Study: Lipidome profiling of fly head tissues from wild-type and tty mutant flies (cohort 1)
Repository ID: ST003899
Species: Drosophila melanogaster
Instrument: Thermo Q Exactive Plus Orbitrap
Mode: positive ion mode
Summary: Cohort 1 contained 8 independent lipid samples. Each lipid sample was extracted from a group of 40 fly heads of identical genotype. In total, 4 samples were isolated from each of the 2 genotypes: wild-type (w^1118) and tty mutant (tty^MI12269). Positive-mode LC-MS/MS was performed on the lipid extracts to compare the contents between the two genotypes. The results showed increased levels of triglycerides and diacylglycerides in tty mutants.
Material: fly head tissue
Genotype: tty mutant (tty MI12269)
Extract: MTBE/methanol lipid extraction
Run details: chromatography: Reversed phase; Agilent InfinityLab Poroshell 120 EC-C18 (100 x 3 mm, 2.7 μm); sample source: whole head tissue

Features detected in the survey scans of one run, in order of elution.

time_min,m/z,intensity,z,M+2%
11.96,351.362,5.0e4,-,-
11.96,718.537,4.7e4,-,-
11.96,470.384,4.7e4,-,-
11.96,722.419,4.6e4,2,-
11.97,445.331,3.3e5,1,-
11.97,327.289,2.6e5,1,-
11.97,820.453,2.1e5,1,-
11.97,744.480,8.7e4,-,-
11.98,535.472,1.1e5,-,-
11.98,662.475,6.5e4,-,-
11.98,554.441,6.3e4,-,-
11.98,740.522,6.0e4,-,-
11.98,446.384,5.2e4,-,-
11.98,410.374,5.0e4,-,-
11.98,606.469,2.5e5,-,-
11.98,716.532,1.2e5,1,-
11.98,883.617,8.0e4,1,-
11.98,516.426,6.8e4,-,-
11.98,863.547,5.9e4,-,-
11.98,682.886,5.5e4,-,-
11.98,366.345,5.1e4,-,-
11.99,588.447,1.1e5,-,-
11.99,742.471,8.5e4,-,-
11.99,399.347,7.6e4,-,-
11.99,872.476,5.7e4,-,-
11.99,813.531,5.2e4,-,-
11.99,721.486,5.0e4,-,-
12.00,458.384,8.2e4,-,-
12.00,614.462,7.4e4,-,-
12.01,720.517,6.3e4,1,-
12.01,334.244,5.2e4,-,-
12.02,390.394,2.2e5,1,-
12.02,546.488,4.8e4,-,-
12.03,786.527,4.1e5,-,-
12.03,552.197,3.5e5,-,-
12.03,769.501,7.2e4,-,-
12.03,412.386,6.3e4,-,-
12.03,869.601,6.0e4,-,-
12.03,351.151,5.3e4,-,-
12.03,428.373,4.6e4,-,-
